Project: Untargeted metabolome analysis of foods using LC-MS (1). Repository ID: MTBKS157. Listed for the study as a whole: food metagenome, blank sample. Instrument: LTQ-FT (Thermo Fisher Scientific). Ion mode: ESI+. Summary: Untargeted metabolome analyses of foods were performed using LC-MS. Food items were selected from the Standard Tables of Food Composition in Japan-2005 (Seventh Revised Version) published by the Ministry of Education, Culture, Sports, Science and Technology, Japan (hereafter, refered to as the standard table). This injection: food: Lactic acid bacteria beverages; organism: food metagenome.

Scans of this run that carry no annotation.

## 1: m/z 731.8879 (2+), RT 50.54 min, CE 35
1162.7206 16
1161.6493 92
1048.6239 40
1047.4772 100
1024.4147 13
1023.6506 33
935.5632 8
934.5182 33
917.7068 6
895.4163 19
838.3297 5
836.6036 7
835.3924 28
713.2504 6
673.5882 6
672.9488 6
628.3083 48
625.7668 6
621.2949 5
616.7501 16
567.6902 10
530.2226 8
529.3488 19
440.1923 7
416.3275 50
399.1525 6
398.2809 7
302.0948 21

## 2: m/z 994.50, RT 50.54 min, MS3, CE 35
976.4575 11
966.7325 19
847.4711 16
786.5149 8
764.3053 2
716.2535 29
698.2767 59
673.5704 100
672.8071 17
670.1350 7
599.3168 20
526.1490 6
508.5184 9
391.4328 3

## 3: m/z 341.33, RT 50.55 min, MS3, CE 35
324.3196 27
323.3135 6
306.2852 8
261.5826 6
244.2263 100
227.0329 6
213.4154 11
195.0591 19
147.0895 10

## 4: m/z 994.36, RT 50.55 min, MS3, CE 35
976.6794 3
966.5426 8
941.7771 2
829.3798 5
784.3940 4
698.2253 49
673.3325 100
663.7446 5
456.3234 3

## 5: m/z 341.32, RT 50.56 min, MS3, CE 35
324.3116 40
323.3364 10
305.1406 2
244.2202 100
194.9545 6
147.0627 10
129.9904 10
126.1592 5

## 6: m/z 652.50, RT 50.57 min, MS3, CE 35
643.6752 5
641.5710 12
638.5313 96
634.4260 10
621.6323 6
617.0046 76
602.8786 100
595.8232 98
594.4483 9
589.1097 14
578.8418 88
570.3581 8
569.0406 7
567.3892 17
553.9736 14
544.8573 7
530.4280 29
529.2739 11
494.8917 9
471.3235 9
465.4310 41
420.5800 7
366.2390 11
318.2862 16
316.3720 8
295.0659 6
267.1954 7
244.9521 9

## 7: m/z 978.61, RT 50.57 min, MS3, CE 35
961.1885 5
950.7062 100
934.7180 4
831.4135 5
815.7839 4
734.6713 8
663.4110 4

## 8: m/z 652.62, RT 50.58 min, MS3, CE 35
639.1196 40
638.4025 95
621.3605 21
619.7272 4
616.9304 100
602.9149 12
596.6271 37
595.9280 40
594.5320 6
578.8815 44
568.7798 32
567.9644 24
567.2822 21
546.6444 6
537.9717 8
510.8432 3
497.7358 22
489.5156 6
480.9352 14
471.3552 6
465.2341 5
437.0831 26
394.2072 12
367.2830 6
322.1846 5
318.3750 5
295.0264 6
245.3267 5

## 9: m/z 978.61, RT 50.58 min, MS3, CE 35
961.8815 4
951.6516 3
950.6567 100
717.7336 2
706.8108 3
663.2955 2

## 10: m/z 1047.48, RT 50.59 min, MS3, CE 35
1030.5520 31
1019.3010 6
1002.5305 6
919.6406 100
903.6799 12
891.6014 8
867.3000 6
806.7288 8
780.3616 10
771.1246 4
756.5488 27
754.3531 9
738.8386 20
703.7825 8
676.3276 12
652.3364 8
615.6395 16
610.4153 6
558.2380 3
449.0999 10
405.2813 9
402.9985 6

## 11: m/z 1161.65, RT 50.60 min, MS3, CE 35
1144.7380 26
1143.5784 11
1133.6101 34
1117.7898 19
1116.6276 64
1048.3699 13
1016.4990 12
998.7911 14
934.9724 90
853.8090 49
839.2087 28
757.2697 18
733.6901 19
643.9702 39
528.3484 7
514.5778 100
432.1674 18

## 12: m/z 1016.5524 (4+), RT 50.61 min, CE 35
1999.5198 29
1997.4000 21
1995.8588 17
1995.2394 31
1993.4850 19
1989.4781 8
1987.2894 70
1984.7118 8
1984.0116 8
1977.7655 29
1975.8279 25
1975.0822 100
1972.1176 9
1968.6096 8
1966.5519 13
1964.9474 88
1962.0105 15
1958.0769 22
1955.4470 43
1946.8778 10
1941.1237 12
1935.5458 7
1918.5505 18
1912.0535 8
1887.5975 12
1882.2096 17
1877.7328 14
1861.2006 10
